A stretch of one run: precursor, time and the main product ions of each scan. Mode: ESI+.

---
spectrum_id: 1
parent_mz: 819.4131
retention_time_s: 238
mz: [143.1213,171.1135,244.1649,276.1702,284.1975,303.1060,371.2262,404.1628,470.2595,471.2570,472.2618,489.2517,499.2349,500.2428,517.2444,529.2980,569.3260,571.2854,598.2988,599.2950,616.3041,658.3403,797.4539,815.4545,815.9445,816.9312,817.4228,819.4042]
intensity: [12.08,9.89,37.18,13.17,15.60,13.79,14.27,28.91,100.00,24.11,12.46,19.92,33.57,11.93,51.51,14.88,17.54,9.94,14.45,17.31,44.04,15.50,12.22,10.89,20.35,18.44,32.57,55.96]

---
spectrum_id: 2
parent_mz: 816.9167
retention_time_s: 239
mz: [161.0760,175.1231,215.1429,220.0917,244.1662,272.1217,279.1371,303.1690,315.1662,369.1791,389.2487,400.2563,404.1565,428.2524,470.2612,471.2583,489.2498,499.2305,517.2419,569.3214,598.2939,599.2839,616.3104,617.3197,618.3140,673.3357,813.4518,816.9168]
intensity: [8.79,14.49,8.97,10.00,29.76,9.64,14.55,14.06,10.00,9.21,11.76,11.15,24.30,9.64,100.00,18.42,12.73,30.86,41.50,20.61,15.21,10.91,27.22,10.78,11.46,8.73,12.79,27.03]

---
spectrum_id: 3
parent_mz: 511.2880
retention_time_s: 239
mz: [86.1019,116.0740,120.0842,129.1033,136.0791,147.1158,164.1116,171.1498,172.1519,180.1038,185.1298,199.1417,199.1799,201.0880,201.1250,213.0904,214.0874,227.1795,229.1521,233.1647,243.1359,261.1581,272.1710,346.2139,359.1908,398.2010,416.2125,417.2140]
intensity: [30.25,8.34,53.91,11.16,14.18,9.70,8.14,100.00,11.79,8.50,13.61,50.15,23.43,9.03,9.65,15.97,8.50,8.14,10.75,35.52,11.27,16.59,9.60,17.79,40.58,8.40,55.27,20.86]

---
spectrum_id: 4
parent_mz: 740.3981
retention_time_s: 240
mz: [120.0852,129.1036,136.0814,147.1151,171.1120,175.1191,185.1660,187.0716,201.1267,229.1202,229.1533,242.1537,265.1177,272.1648,274.1855,300.1540,387.2717,427.2574,435.2225,463.2166,524.3415,571.3868,628.3395,685.4379,686.4308,737.3767,738.3982,740.3992]
intensity: [24.38,17.31,14.58,17.14,14.66,41.19,37.94,16.03,22.42,37.33,16.54,14.40,16.46,16.03,29.76,49.71,65.97,20.80,21.57,38.35,22.77,18.92,15.52,22.77,27.71,18.75,14.40,100.00]

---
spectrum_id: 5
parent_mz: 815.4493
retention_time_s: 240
mz: [187.1042,200.1362,216.0992,229.1553,244.1651,247.1246,263.1366,358.1961,395.2905,404.1623,470.2597,471.2607,499.2298,517.2434,550.2603,567.3875,568.3007,568.3790,568.4071,599.2910,616.3157,623.3154,673.3320,811.4339,812.4224,813.4286,813.4958,815.4498]
intensity: [24.38,11.22,11.02,11.70,33.47,19.53,12.09,17.90,12.09,18.76,100.00,15.38,25.63,35.30,10.54,12.38,12.96,12.77,19.06,13.24,24.95,12.28,11.41,20.41,28.74,36.35,15.38,30.76]

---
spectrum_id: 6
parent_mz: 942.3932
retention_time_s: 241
mz: [147.1128,213.1226,215.1393,216.1011,263.1335,369.1261,388.0975,473.1852,501.1745,502.1807,572.2137,573.2249,574.2241,643.2555,644.2487,692.7996,701.2445,706.3458,729.3663,756.3346,757.3372,855.4141,856.4185,930.3090,939.4471,940.3677,940.5257,942.4000]
intensity: [8.83,7.34,7.61,6.60,7.13,9.84,25.27,19.17,40.33,7.03,60.40,21.72,9.00,54.88,20.12,6.49,6.44,6.60,7.61,28.52,10.43,31.93,12.19,13.84,7.71,7.40,10.91,100.00]

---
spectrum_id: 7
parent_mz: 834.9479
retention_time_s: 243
mz: [175.1193,199.1815,227.1735,229.1492,247.0721,262.1187,279.1383,284.1534,288.2070,334.1094,342.2019,374.2384,401.2909,453.2440,457.2422,489.3017,490.3046,504.2749,529.3430,542.2803,543.2922,670.3395,741.3748,742.3741,816.3608,831.4484,833.4263,834.9510]
intensity: [20.02,13.90,14.44,24.98,18.95,12.30,16.35,13.22,19.93,15.89,24.90,28.03,17.35,13.13,11.84,21.24,16.50,11.84,41.70,26.59,13.75,26.59,28.56,15.28,14.67,18.10,17.04,100.00]

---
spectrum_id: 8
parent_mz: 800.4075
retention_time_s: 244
mz: [136.0760,157.1008,175.1125,203.1031,204.1045,207.0683,260.1216,261.1270,270.1838,333.1765,345.2150,346.2129,373.2085,374.2093,374.2446,375.2404,433.3265,454.2494,472.2721,473.2857,489.3065,498.2960,691.8588,724.3865,725.3881,726.3958,798.3889,798.4457]
intensity: [24.98,17.16,18.15,68.12,13.56,15.19,43.04,14.11,32.25,16.26,58.50,16.08,100.00,14.47,41.43,20.67,15.10,16.53,41.16,19.68,51.22,15.99,13.75,41.43,18.87,14.28,17.25,15.81]

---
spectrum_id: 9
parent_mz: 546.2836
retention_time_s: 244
mz: [86.1026,110.0746,116.0728,120.0870,129.1041,132.0847,136.0770,156.0778,159.0936,170.0621,178.0878,201.1266,215.1433,226.1192,229.1558,237.1213,241.1327,258.1597,259.1599,263.1391,269.1285,286.1505,291.1704,292.1756,319.1638,320.1701,416.2971,432.2477]
intensity: [7.12,3.71,6.65,7.53,6.26,6.34,8.07,5.42,10.35,5.89,49.93,5.36,4.35,3.70,32.15,5.81,5.81,7.12,4.10,5.71,3.82,3.78,65.33,12.35,100.00,13.22,5.29,11.66]

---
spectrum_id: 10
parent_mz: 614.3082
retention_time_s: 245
mz: [86.1007,120.0831,136.0792,171.1529,185.1281,187.1465,199.1459,199.1783,201.1191,213.1605,229.1505,231.1077,233.1688,242.1473,263.1424,270.1806,271.1856,305.1847,314.1702,315.1729,327.2415,341.2274,355.2425,372.1883,427.2496,431.2607,454.2984,612.3532]
intensity: [20.04,32.20,20.42,100.00,22.57,14.59,77.93,19.46,27.05,14.29,25.20,19.75,14.49,31.13,20.04,28.30,16.15,16.74,58.25,17.99,15.47,19.95,22.57,16.83,15.37,15.37,19.07,20.81]

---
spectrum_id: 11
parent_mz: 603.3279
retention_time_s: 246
mz: [86.1016,129.1045,136.0786,155.0833,159.0963,173.1290,187.1443,199.1817,200.1855,201.1254,213.0894,215.1375,216.0958,227.1749,228.1774,229.1162,229.1573,244.1660,245.1616,263.1361,274.1208,295.1655,300.1463,313.1730,323.1583,341.1699,342.2001,470.2301]
intensity: [28.64,9.79,9.91,9.35,8.47,7.83,8.35,100.00,21.69,17.66,7.83,12.18,7.83,44.75,7.51,15.34,13.43,53.66,8.63,16.58,8.19,10.31,6.59,9.39,13.50,8.75,20.50,6.47]

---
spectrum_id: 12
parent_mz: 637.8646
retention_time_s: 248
mz: [86.1010,136.0782,171.1501,185.1651,199.1455,199.1806,200.1837,213.1606,227.1751,228.1783,263.1371,312.2246,326.2415,327.2444,344.1792,362.2037,376.2183,397.3108,425.3091,425.7116,426.2141,426.3129,475.2898,489.3046,588.3715,589.3732,590.3094,637.8641]
intensity: [6.46,6.15,9.36,3.02,12.05,47.83,5.30,5.36,100.00,12.45,6.13,5.63,59.33,10.35,5.65,5.37,3.69,7.22,19.40,7.60,3.16,4.73,4.42,8.23,6.82,3.09,3.03,5.75]

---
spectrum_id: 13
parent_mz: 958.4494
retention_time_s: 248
mz: [86.1005,147.0785,187.1101,201.1242,217.0788,286.1028,303.1210,304.1124,339.1632,357.1753,358.1742,367.1589,375.1793,382.1992,385.1165,385.1683,386.1734,389.1780,403.1772,404.1884,468.3016,482.2326,484.2964,638.3557,814.3550,955.4445,956.5256,958.4444]
intensity: [5.76,8.33,7.09,7.68,21.23,8.92,5.96,9.85,11.68,32.91,9.11,14.28,6.11,4.93,7.29,100.00,14.88,8.33,21.03,6.26,5.86,4.93,5.47,5.12,5.12,6.99,5.22,13.50]

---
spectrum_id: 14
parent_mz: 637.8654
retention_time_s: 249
mz: [86.1007,136.0797,171.1494,175.1219,199.1455,199.1811,200.1854,213.1618,227.1755,228.1777,263.1379,281.2205,302.1479,312.2263,326.2432,327.2445,344.1829,362.2047,376.2212,397.3139,404.2252,425.3102,425.7130,426.3194,475.2913,489.3068,588.3770,590.3056]
intensity: [6.66,6.41,6.58,3.14,9.73,49.51,6.58,6.08,100.00,11.07,6.71,3.45,3.58,6.77,47.19,12.06,5.05,4.30,3.36,7.03,3.81,18.76,6.32,4.65,5.52,5.10,5.30,3.00]

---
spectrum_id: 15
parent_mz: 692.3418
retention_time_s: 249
mz: [130.0681,130.0892,131.0723,147.1155,159.0937,160.0929,187.0893,187.1447,197.1331,201.1264,213.1581,215.1397,229.1175,229.1542,235.1190,260.1979,263.1402,330.1678,345.0988,373.2786,436.1993,442.1919,442.6824,450.1912,500.7165,504.3201,617.4049,626.2679]
intensity: [100.00,14.81,11.63,69.82,89.75,9.61,8.72,10.39,8.76,9.77,8.33,13.65,23.14,10.66,31.81,29.35,10.74,9.58,10.24,29.35,8.45,10.74,8.53,11.24,12.52,22.52,9.53,21.28]

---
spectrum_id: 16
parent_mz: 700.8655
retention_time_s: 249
mz: [171.1125,175.1209,197.1297,200.1011,215.1409,216.1395,230.0767,243.1339,260.1545,288.1564,298.1393,303.1779,316.1809,331.2000,339.1647,357.1729,385.1642,403.1824,416.2603,454.1907,472.2006,498.2531,579.3156,601.2554,603.2999,666.3576,667.3492,699.3622]
intensity: [17.44,42.92,20.41,17.83,100.00,17.83,37.16,64.16,37.77,16.82,28.98,28.59,23.44,19.24,24.38,19.86,24.22,18.69,31.86,38.01,35.06,18.85,26.95,24.68,24.06,95.31,58.79,20.17]

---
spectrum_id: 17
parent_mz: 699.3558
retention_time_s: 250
mz: [120.0829,175.1193,187.1462,215.1375,225.1212,227.1720,230.0738,243.1326,260.1559,298.1382,303.1760,316.1497,339.1650,340.1562,357.1725,360.1803,416.2582,454.1884,472.2039,498.2574,539.2766,578.2886,579.3281,601.2656,619.2677,666.3588,667.3611,699.3596]
intensity: [23.02,38.06,18.04,100.00,19.70,15.47,23.28,69.48,35.40,15.12,25.44,21.28,28.00,14.21,20.36,18.29,45.56,48.71,15.12,18.96,18.87,13.79,33.33,26.20,26.68,80.47,34.84,31.76]

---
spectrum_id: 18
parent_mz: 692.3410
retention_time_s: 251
mz: [86.1009,129.1046,130.0678,130.0902,147.1146,159.0927,187.0903,187.1428,215.1422,228.1097,235.1155,245.1319,260.1992,261.2015,331.1565,373.2807,374.2829,433.1787,450.1952,458.1840,492.2082,500.7196,504.3134,505.3181,512.2194,617.4056,626.2670,627.2603]
intensity: [11.64,6.71,85.45,6.60,37.74,100.00,12.78,18.07,12.98,6.00,13.33,8.37,19.64,6.32,7.97,17.57,7.82,5.95,9.47,11.97,5.95,11.44,19.74,6.56,6.63,6.81,12.10,7.69]

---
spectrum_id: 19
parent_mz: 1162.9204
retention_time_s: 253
mz: [207.0612,230.1352,267.1210,293.1943,321.1755,479.2592,502.2018,515.2182,517.3137,538.3929,570.2162,606.3483,630.2358,649.3263,655.2970,843.3921,875.4802,954.4371,965.9656,1086.6864,1146.4648,1154.6376,1157.4633,1159.5520,1159.8643,1160.6227,1161.3949,1162.9296]
intensity: [6.99,6.40,7.49,7.83,7.57,7.15,8.75,8.50,7.15,7.41,8.17,7.32,6.57,7.66,11.45,7.66,6.57,8.33,6.82,6.57,6.40,6.65,6.65,6.48,8.25,10.44,7.07,100.00]

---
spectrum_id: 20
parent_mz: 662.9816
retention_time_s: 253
mz: [119.0844,120.0856,147.1184,171.1116,185.1344,185.1642,195.0766,199.1063,199.1768,201.1209,202.1164,212.0989,213.0908,215.1380,227.1745,230.1144,231.1174,233.1647,264.1364,286.1697,314.1334,374.1266,431.2403,443.1695,518.2789,572.2229,660.3064,661.3637]
intensity: [27.66,19.53,8.44,5.43,6.76,6.37,29.96,7.70,5.36,9.24,16.52,9.10,7.07,8.05,6.12,100.00,16.10,5.11,6.23,5.50,13.89,5.36,5.04,12.15,9.24,8.92,5.81,7.73]

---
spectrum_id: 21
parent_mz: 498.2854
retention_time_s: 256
mz: [104.1129,125.0045,126.0254,149.1336,159.1257,184.0751,185.0802,187.1502,199.1475,201.1667,213.1663,337.2513,355.2590,480.2799]
intensity: [3.13,7.05,18.03,3.48,3.53,100.00,9.38,3.01,5.67,4.19,4.42,11.77,4.13,3.06]

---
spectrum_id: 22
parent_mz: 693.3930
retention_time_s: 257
mz: [86.1010,120.0838,129.1050,130.0902,147.1128,157.1365,173.1324,180.1036,185.1295,186.1317,187.1115,213.1335,229.1552,239.1708,260.1996,263.1347,284.1971,286.1376,331.2300,379.2273,406.2978,442.2690,443.2560,462.2682,471.2372,531.3118,570.3171,630.3829]
intensity: [8.03,13.42,8.43,9.92,11.35,27.59,10.15,8.66,100.00,16.22,12.10,8.26,10.49,8.31,9.75,9.75,33.54,11.64,15.48,8.43,7.86,8.48,7.86,9.58,8.66,13.07,11.35,16.11]

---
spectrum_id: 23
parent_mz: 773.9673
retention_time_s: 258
mz: [86.1029,186.0900,187.1080,201.1251,244.1646,245.1691,253.0707,297.1592,324.1622,325.1489,326.1648,327.2058,342.1764,343.1839,406.2960,427.2670,437.2517,438.2138,438.2397,455.2597,456.2599,462.2606,471.2740,480.2755,481.2678,764.9866,772.4186,773.9704]
intensity: [14.66,12.92,11.55,22.23,67.38,15.34,12.04,22.72,14.56,35.35,12.82,20.97,81.84,17.48,19.13,14.66,11.36,14.07,18.93,100.00,17.68,16.02,11.46,53.61,12.72,12.23,15.05,33.20]

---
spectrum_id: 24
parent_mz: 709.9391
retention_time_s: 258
mz: [86.1003,120.0838,129.1084,185.1657,186.1252,208.0691,211.1436,213.1640,214.1203,215.1180,229.1516,244.1655,263.1371,299.2060,300.2070,301.1045,311.0756,311.1770,327.2029,328.2132,357.2542,480.2828,538.2964,546.8403,610.3393,623.3521,640.4417,709.9471]
intensity: [4.32,5.60,5.49,4.47,5.60,4.44,5.46,3.73,100.00,9.16,7.74,32.59,5.01,36.33,4.13,4.67,5.26,4.69,52.10,5.94,5.94,4.95,4.24,9.73,3.92,4.55,4.27,10.61]

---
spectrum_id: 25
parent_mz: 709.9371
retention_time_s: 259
mz: [185.1635,186.1237,212.1044,214.1188,215.1258,229.1552,244.1650,245.1680,249.1543,259.0911,299.2078,311.1685,325.1910,327.2013,328.2029,357.2489,424.2523,453.2446,470.3285,480.2730,524.2932,546.8354,547.3458,603.3788,651.3760,709.9427]
intensity: [3.93,6.05,4.87,100.00,8.36,3.00,34.03,7.47,3.55,5.39,30.91,4.67,3.47,51.07,7.67,12.00,3.37,3.20,4.05,6.23,3.77,10.42,4.31,3.81,4.25,8.01]

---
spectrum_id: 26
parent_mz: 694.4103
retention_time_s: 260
mz: [86.1018,120.0837,177.0601,199.1781,213.1260,215.1385,225.1172,227.1764,242.1499,249.1243,251.1321,256.1655,340.2571,355.1961,355.2289,397.2420,439.2547,468.3207,471.2937,480.2689,524.7809,525.2845,557.3617,581.3316,691.2512,691.3561,692.3299,694.4160]
intensity: [36.57,12.95,7.75,46.75,6.95,15.38,7.13,100.00,33.35,6.32,6.20,6.76,22.38,7.93,7.93,6.51,6.51,11.90,6.32,11.78,6.51,6.95,15.69,8.18,8.31,12.89,8.37,18.10]

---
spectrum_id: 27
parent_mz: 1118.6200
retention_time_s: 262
mz: [159.0783,173.1320,277.1495,303.1767,425.3046,444.2657,480.2807,481.2828,489.3217,496.2747,514.2455,516.3088,531.2530,532.2602,533.2660,538.2731,588.3680,589.3633,646.3448,694.3166,695.3203,793.3793,972.5423,973.5356,1092.4535,1114.5588,1116.5182,1118.6241]
intensity: [5.55,6.24,4.48,5.65,10.88,5.55,11.10,4.75,5.07,4.64,4.53,7.42,100.00,33.72,5.71,7.95,4.80,4.75,4.75,19.79,11.90,9.76,7.52,4.75,4.75,5.39,5.07,42.77]

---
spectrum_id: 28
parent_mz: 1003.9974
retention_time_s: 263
mz: [201.1246,203.1058,214.1165,217.1140,232.1428,345.2339,442.2764,443.2751,444.2160,462.2524,476.2617,480.2700,481.2806,483.2906,493.2764,494.2534,494.2861,498.2820,511.2288,511.2929,538.2848,591.3157,658.3568,801.3708,826.1483,872.4117,974.4711,1004.0051]
intensity: [12.12,8.98,9.49,7.79,14.49,7.63,37.79,9.92,8.73,18.81,11.61,43.73,9.23,8.14,21.44,14.83,7.71,9.16,8.39,21.19,13.56,8.14,10.17,13.73,10.25,11.78,7.79,100.00]

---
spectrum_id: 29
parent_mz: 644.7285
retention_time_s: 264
mz: [86.1012,147.1149,157.1367,158.1351,173.1275,183.1140,185.1290,201.1216,212.1039,213.1008,229.1527,244.1653,245.1717,249.1551,296.1941,314.2089,325.1802,357.2420,358.2420,385.2409,427.2282,453.2441,526.2988,546.8399,609.3283,627.3402,640.4461,641.4420]
intensity: [23.07,17.08,21.48,13.88,19.89,15.66,37.43,53.27,45.68,19.70,16.04,100.00,29.54,14.64,27.76,17.44,23.45,15.01,15.48,16.70,24.11,13.79,18.86,26.64,15.30,19.04,22.71,14.54]

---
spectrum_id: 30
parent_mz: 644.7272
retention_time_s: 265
mz: [86.1021,173.1299,184.1091,200.1051,201.1222,212.1031,213.1075,214.1209,226.1535,244.1649,296.1954,299.1750,314.2065,325.1855,327.2007,357.2445,385.2389,412.2541,453.2441,470.3275,526.2979,546.8372,547.3389,569.3963,609.3342,627.3453,640.4457,641.4431]
intensity: [22.38,16.85,14.38,13.28,47.90,53.71,15.69,15.52,16.17,100.00,39.60,11.95,14.45,30.81,13.12,22.60,15.12,13.12,18.84,21.52,11.79,20.36,12.11,13.24,13.12,13.40,17.18,16.65]

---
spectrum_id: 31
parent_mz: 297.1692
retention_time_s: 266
mz: [110.0617,120.0845,124.0773,125.0838,126.0932,136.0775,138.0936,147.1147,152.0729,164.0719,165.0744,166.0859,180.1019,211.1243,212.1320,225.1377,226.1473,239.1548,257.1225,266.1475,269.1214,270.1329,271.1430,272.1430,283.1406,284.1425,285.1568,286.1668]
intensity: [15.92,6.90,25.00,6.62,36.77,15.77,10.54,8.94,10.17,27.83,10.39,13.73,25.73,15.41,13.59,18.75,10.10,6.10,6.03,5.89,9.88,11.12,8.28,7.05,22.96,10.97,100.00,11.55]

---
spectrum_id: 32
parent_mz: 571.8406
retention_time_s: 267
mz: [86.1019,116.0719,120.0854,175.1214,187.1452,199.1815,200.1847,201.1250,215.1426,227.1767,228.1787,229.1528,263.1404,265.1565,268.1666,283.1690,284.1744,290.1453,293.1458,311.1556,312.1582,312.1921,330.1690,339.1980,342.2012,343.2062,403.2284,516.3124]
intensity: [12.24,7.60,10.82,24.48,6.09,100.00,20.73,9.07,7.95,34.96,10.34,9.02,19.75,8.14,6.58,9.31,10.53,10.14,10.19,17.36,12.62,18.73,10.10,7.26,42.90,17.31,12.87,6.09]

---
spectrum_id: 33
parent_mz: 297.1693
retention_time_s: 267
mz: [96.0839,106.0679,107.0864,117.0728,120.0773,124.0802,125.0882,126.0940,136.0800,140.1463,152.0734,163.1122,164.0702,166.0846,173.0885,180.1027,198.1136,211.1230,212.1341,226.1462,241.9713,252.9499,253.0796,270.1328,271.1468,283.1392,285.1587,286.1571]
intensity: [12.24,10.52,9.74,9.89,21.67,28.25,40.50,42.85,45.53,10.05,14.44,11.46,23.23,16.02,11.30,50.54,16.17,17.11,29.66,16.48,10.21,14.12,10.05,11.15,37.52,25.27,100.00,29.35]

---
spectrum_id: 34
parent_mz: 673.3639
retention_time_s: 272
mz: [86.1011,107.0880,130.0642,136.0765,159.0926,180.1019,187.1411,201.1268,215.1375,228.1345,243.0653,255.1473,278.1553,299.1073,305.1828,333.1001,360.2018,373.1924,383.1243,384.1112,384.1428,387.2444,393.2182,427.2611,429.2800,470.2563,471.2585,671.3397]
intensity: [8.22,5.77,7.81,5.71,23.30,27.98,6.93,14.94,9.24,6.93,5.57,6.11,5.77,5.71,13.38,7.34,6.52,6.25,100.00,9.24,8.76,6.86,5.84,6.99,6.86,20.24,7.07,12.30]

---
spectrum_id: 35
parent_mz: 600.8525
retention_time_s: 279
mz: [86.1016,143.1192,147.1165,159.0777,171.1133,185.1309,187.0726,242.1475,244.0920,245.0932,270.1804,278.1545,286.1371,311.1686,313.1735,315.1295,329.1807,341.1674,355.2341,357.1772,358.1755,391.2367,400.2141,410.2057,428.2137,541.2895,547.3252,548.3275]
intensity: [8.12,17.50,11.08,21.55,15.91,8.49,43.36,15.39,100.00,8.29,10.14,17.44,15.04,39.94,9.23,9.97,39.77,8.62,11.43,35.11,9.89,19.92,11.07,8.20,18.69,9.19,24.71,9.66]

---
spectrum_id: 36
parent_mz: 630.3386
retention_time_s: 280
mz: [86.1004,110.0697,120.0830,129.1038,130.0893,147.1198,185.1664,186.1727,201.1083,212.1093,213.1603,218.1508,267.1095,303.1681,327.1277,328.1830,342.1794,375.1846,414.1790,418.2665,444.2610,501.2103,501.7537,529.2028,530.2103,546.3210,571.2886,628.3271]
intensity: [14.90,5.56,17.49,5.63,8.11,9.28,100.00,18.09,11.59,7.14,71.39,21.20,5.69,5.49,12.83,11.52,5.93,5.96,9.55,6.73,5.36,5.43,5.39,14.23,5.83,12.23,5.80,6.06]

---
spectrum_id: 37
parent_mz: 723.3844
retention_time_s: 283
mz: [86.1006,116.0740,120.0831,134.0823,141.1060,177.0852,187.0705,187.1073,188.0728,229.1548,254.1484,260.1925,263.1360,272.1607,282.1635,282.1809,300.1549,301.1618,302.1557,370.2085,375.2231,462.2686,468.2492,488.3066,573.3127,573.8232,574.3069,723.3900]
intensity: [17.86,10.69,9.08,8.27,12.59,7.98,52.25,16.54,9.52,10.91,14.64,19.47,8.71,46.63,9.00,15.52,100.00,11.57,8.12,7.17,17.13,7.76,15.15,7.61,25.10,13.10,8.42,13.61]

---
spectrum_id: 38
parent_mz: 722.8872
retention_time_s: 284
mz: [86.1016,129.1010,169.0964,187.0716,188.0742,244.1293,245.1270,254.1503,255.1557,260.1971,263.1348,272.1588,273.1616,282.1425,282.1823,300.1530,301.1557,375.2125,397.2054,432.1500,450.2314,468.2411,488.2991,573.3131,573.8130,574.3146,581.3382,722.8922]
intensity: [17.57,7.00,15.72,100.00,11.19,9.77,6.96,15.81,6.96,18.65,10.94,57.62,16.56,15.98,7.67,93.99,15.93,12.87,6.84,6.46,14.67,8.89,7.21,39.33,38.94,15.98,10.40,11.95]

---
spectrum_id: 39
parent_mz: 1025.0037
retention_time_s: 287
mz: [175.1239,215.1362,232.1399,233.1409,256.1275,437.1986,442.2743,443.2681,454.2244,535.1840,535.2776,536.2836,553.2905,554.2930,555.2896,571.2690,700.3636,701.3580,801.3660,802.3481,847.4190,848.4501,872.4136,962.4238,973.4487,974.4256,974.4810,1025.0139]
intensity: [14.34,13.20,46.51,9.66,15.94,14.97,94.87,40.92,29.39,9.92,70.17,29.39,100.00,51.17,14.17,10.54,32.06,21.25,51.27,13.28,16.56,13.20,26.66,11.60,19.48,11.60,11.07,9.83]

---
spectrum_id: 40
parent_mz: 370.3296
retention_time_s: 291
mz: [105.0739,107.0896,119.0909,121.1053,131.0874,133.1024,135.1202,142.0778,145.1036,147.1203,155.0843,157.0997,159.1194,161.1346,171.1212,173.1271,183.1198,185.1340,187.1507,197.1365,198.1882,199.1494,200.2002,213.1626,216.1950,259.1667,355.2636,370.3276]
intensity: [13.42,12.04,6.56,5.09,7.48,8.93,6.71,3.99,12.02,7.28,4.06,6.23,9.25,4.44,6.23,4.89,3.89,5.88,5.81,5.09,9.35,4.19,22.05,6.26,20.45,5.09,5.71,100.00]

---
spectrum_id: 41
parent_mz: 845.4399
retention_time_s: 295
mz: [86.1024,109.1058,173.1299,219.1348,220.1404,229.1228,229.1534,242.1506,285.1481,293.1102,314.1888,329.1816,330.1599,331.1667,347.1892,443.2572,444.2482,460.2796,461.2783,470.2395,571.3079,597.3161,671.3299,688.3631,689.3314,689.3917,690.3704,807.9999]
intensity: [16.44,7.82,6.82,100.00,11.23,7.56,7.62,12.83,6.55,9.36,8.02,11.36,14.10,7.75,55.08,8.69,7.15,8.42,6.75,19.38,12.83,7.02,7.42,79.54,8.22,16.11,8.29,8.02]

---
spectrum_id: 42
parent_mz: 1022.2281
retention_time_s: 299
mz: [355.2615,356.2645,373.2716,374.2755,375.2788,391.2813,392.2858,393.2872,409.2934,410.2958,817.5809,818.5838,819.5878]
intensity: [35.23,8.83,100.00,24.98,3.14,57.52,14.94,3.21,21.29,6.57,61.43,37.08,11.38]

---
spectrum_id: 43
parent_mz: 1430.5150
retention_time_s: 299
mz: [373.2722,391.2818,409.2927,817.5787,818.5835,819.5876,820.5878,1225.8734,1226.8784]
intensity: [7.62,6.40,3.60,100.00,54.20,15.31,3.75,6.14,5.31]

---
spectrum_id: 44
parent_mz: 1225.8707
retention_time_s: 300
mz: [355.2602,373.2706,374.2747,391.2812,392.2845,409.2923,817.5789,818.5826,819.5862]
intensity: [7.94,29.47,6.44,21.42,6.17,11.93,100.00,50.93,13.51]

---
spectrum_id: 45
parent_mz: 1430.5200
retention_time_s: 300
mz: [373.2721,391.2808,395.2900,409.2876,815.5731,817.5806,818.5861,819.5875,1225.8773,1226.8717,1227.8823]
intensity: [16.71,10.56,3.48,4.81,4.05,100.00,51.61,16.55,4.00,3.15,3.08]

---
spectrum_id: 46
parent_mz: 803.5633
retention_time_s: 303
mz: [136.0763,180.1035,229.1153,277.2171,278.2133,295.1767,295.2225,311.2104,323.2415,335.2132,341.2475,342.2546,343.2538,353.2444,355.2565,356.2788,357.1709,359.1934,359.2572,360.2623,373.2779,374.2696,375.2032,377.2751,393.2225,395.2231,395.2879,561.2090]
intensity: [9.12,7.82,10.58,16.53,8.06,7.90,31.52,15.39,14.25,10.42,100.00,24.27,17.02,15.80,38.28,10.67,11.57,11.81,61.23,12.71,19.06,12.71,12.54,27.51,13.11,10.50,26.54,7.98]

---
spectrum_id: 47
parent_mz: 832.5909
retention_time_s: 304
mz: [245.1525,271.1701,335.2359,336.2413,353.2457,354.2492,355.2599,356.2656,371.2557,372.2611,373.2725,374.2728,375.2801,389.2658,390.2706,391.2811,392.2810,407.2759,424.3037,425.3091,426.3166,429.2640,431.2722,447.2648]
intensity: [4.61,8.34,14.33,3.70,100.00,30.47,42.53,13.57,41.36,15.86,66.94,14.77,3.04,88.33,21.69,15.64,3.16,11.95,43.36,13.90,12.10,16.53,3.72,4.51]

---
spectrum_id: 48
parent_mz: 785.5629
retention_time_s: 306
mz: [344.2524,361.2828,362.2874,379.2935,380.2961]
intensity: [3.92,43.41,11.24,100.00,20.98]

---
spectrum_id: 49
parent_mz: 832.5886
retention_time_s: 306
mz: [271.1739,335.2285,336.2378,353.2458,354.2507,355.2594,356.2633,371.2548,372.2597,373.2738,374.2809,379.2949,380.2938,389.2678,390.2672,391.2774,407.2773,408.2798,409.2775,424.3029,425.2310,425.3126,426.3133,427.2419,429.2602,430.2623,447.2715]
intensity: [3.95,5.55,4.69,52.59,19.29,14.31,3.18,38.99,10.68,20.87,4.46,6.16,3.67,85.45,20.30,7.82,100.00,28.96,4.31,34.45,3.20,5.33,6.44,3.18,57.42,5.37,3.83]

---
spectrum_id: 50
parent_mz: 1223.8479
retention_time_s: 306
mz: [353.2442,355.2649,356.2599,371.2549,373.2719,374.2741,379.2896,389.2672,390.2754,391.2840,392.2926,407.2744,408.2451,408.2804,813.5549,814.5500,815.5699,816.5656,817.5998,1222.0093]
intensity: [10.94,14.53,3.15,10.83,39.04,14.09,5.82,25.61,7.39,18.40,4.21,100.00,3.44,31.71,10.75,6.40,14.71,8.92,7.32,3.84]

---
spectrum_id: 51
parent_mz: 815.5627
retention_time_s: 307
mz: [193.1238,245.1508,335.2413,337.2526,353.2451,354.2473,355.2599,356.2659,371.2549,372.2564,373.2723,374.2746,389.2661,390.2660,391.2869,407.2786,408.2784]
intensity: [4.76,3.16,6.13,9.28,47.36,15.39,100.00,18.66,37.62,9.56,82.76,10.89,46.58,8.73,12.54,29.61,6.50]

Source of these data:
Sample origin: Mus musculus
Acquired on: maXis 4G
Preparation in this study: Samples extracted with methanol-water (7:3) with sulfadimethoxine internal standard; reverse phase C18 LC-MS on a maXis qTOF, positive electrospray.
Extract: methanol-water (7:3)
Treatment: taurocholic acid gavage
Material: caecum
Project: Bile acids gavage experiment
